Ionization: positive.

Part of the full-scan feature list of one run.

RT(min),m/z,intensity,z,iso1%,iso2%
6.37,488.583,3.8e3,-,-,-
6.37,421.232,2.9e4,-,-,-
6.37,402.353,9.6e3,1,18,-
6.37,547.234,9.2e3,1,25,-
6.37,509.287,5.5e3,1,36,-
6.37,422.323,5.3e3,1,23,-
6.38,427.306,3.1e4,-,-,-
6.38,472.360,1.4e4,-,-,-
6.38,400.547,9.8e3,-,-,-
6.38,531.265,7.5e3,1,28,-
6.38,435.298,6.7e3,-,-,-
6.38,465.263,5.4e3,1,20,-
6.38,315.181,4.2e3,-,-,-
6.38,383.278,2.3e4,-,-,-
6.38,81.522,1.8e4,-,-,-
6.38,428.333,1.2e4,1,26,-
6.38,167.012,8.8e3,-,-,-
6.38,271.151,7.9e3,1,24,-
6.38,384.307,6.3e3,-,-,-
6.38,61.008,5.9e3,-,-,-
6.38,356.279,4.6e3,1,27,-
6.39,97.992,2.4e4,-,-,-
6.39,143.996,9.4e3,-,-,-
6.39,271.154,8.5e3,1,23,-
6.39,123.040,7.9e3,-,-,-
6.39,232.927,3.8e3,-,-,-
6.39,317.208,1.4e4,1,19,-
6.39,255.945,7.6e3,-,-,-
6.39,128.019,4.8e3,-,-,-
6.39,158.961,3.7e3,-,-,-
6.40,214.918,2.4e4,-,-,-
6.40,439.299,4.1e3,-,-,-
6.40,371.763,3.9e3,-,-,-
6.40,225.911,3.9e3,-,-,-
6.40,142.978,1.8e4,-,-,-
6.40,112.978,6.6e3,-,-,-
6.40,156.040,5.1e3,-,-,-
6.41,84.960,1.8e4,-,-,-
6.41,110.008,9.2e3,-,-,-
6.41,184.002,7.2e3,-,-,-
6.41,272.933,4.8e3,-,-,-
6.41,185.115,4.2e3,-,-,-
6.43,507.295,4.6e3,-,-,-
6.43,301.609,6.7e3,2,39,-
6.44,586.237,4.5e3,-,-,-
6.44,260.133,3.1e4,-,-,-
6.44,459.243,1.5e4,-,-,-
6.44,498.230,1.5e4,-,-,-
6.44,480.817,1.3e4,-,-,-
6.44,457.203,1.2e4,-,-,-
6.44,536.228,7.8e3,-,-,-
6.44,531.286,3.9e3,-,-,-
6.44,538.228,3.6e3,-,-,-
6.44,504.210,3.6e3,-,-,-
6.45,629.314,2.2e4,1,19,-
6.45,251.642,1.7e4,2,40,-
6.45,308.295,1.1e4,1,23,-
6.45,539.278,8.2e3,2,55,-
6.45,419.250,4.0e3,-,-,-
6.45,959.603,3.8e3,1,57,-
6.45,475.413,3.7e3,-,-,-
6.45,544.757,1.0e4,-,-,-
6.45,512.315,9.8e3,2,66,-
6.45,422.301,7.3e3,1,21,-
6.45,644.261,4.8e3,-,-,-
6.45,331.124,4.5e3,1,37,-
6.46,322.631,1.8e4,2,38,-
6.46,623.296,1.3e4,1,25,-
6.46,528.362,9.9e3,-,-,-
6.46,590.328,7.2e3,1,41,23
6.46,314.643,7.1e3,1,25,-
6.46,331.625,3.8e3,2,43,-
6.46,321.208,3.6e3,-,-,-
6.46,757.920,6.4e3,2,75,-
6.46,240.102,5.6e3,-,-,-
6.46,550.317,5.0e3,2,44,-
6.46,804.999,4.4e3,2,104,-
6.47,955.544,2.4e4,1,44,13
6.47,524.157,2.0e4,-,-,-
6.47,239.636,1.4e4,-,-,-
6.47,801.997,1.1e4,2,88,-
6.47,533.843,1.0e4,-,-,-
6.47,533.340,8.5e3,1,37,-
6.47,282.652,8.0e3,2,31,-
6.47,373.871,7.2e3,3,61,-
6.47,552.317,6.6e3,2,60,-
6.47,470.287,5.5e3,2,66,-
6.47,917.596,5.3e3,1,44,-
6.47,280.959,5.1e3,-,-,-
6.47,497.753,4.7e3,-,-,-
6.47,491.310,2.6e4,2,60,-
6.47,625.453,2.1e4,1,25,-
6.47,289.654,1.8e4,2,28,-
6.47,372.346,1.6e4,1,24,-
6.47,184.072,1.5e4,-,-,-
6.47,177.957,9.0e3,-,-,-
6.47,477.779,7.7e3,-,-,-
6.47,435.224,6.7e3,1,24,-
6.47,271.650,6.2e3,-,-,-
6.47,290.639,5.9e3,2,36,-
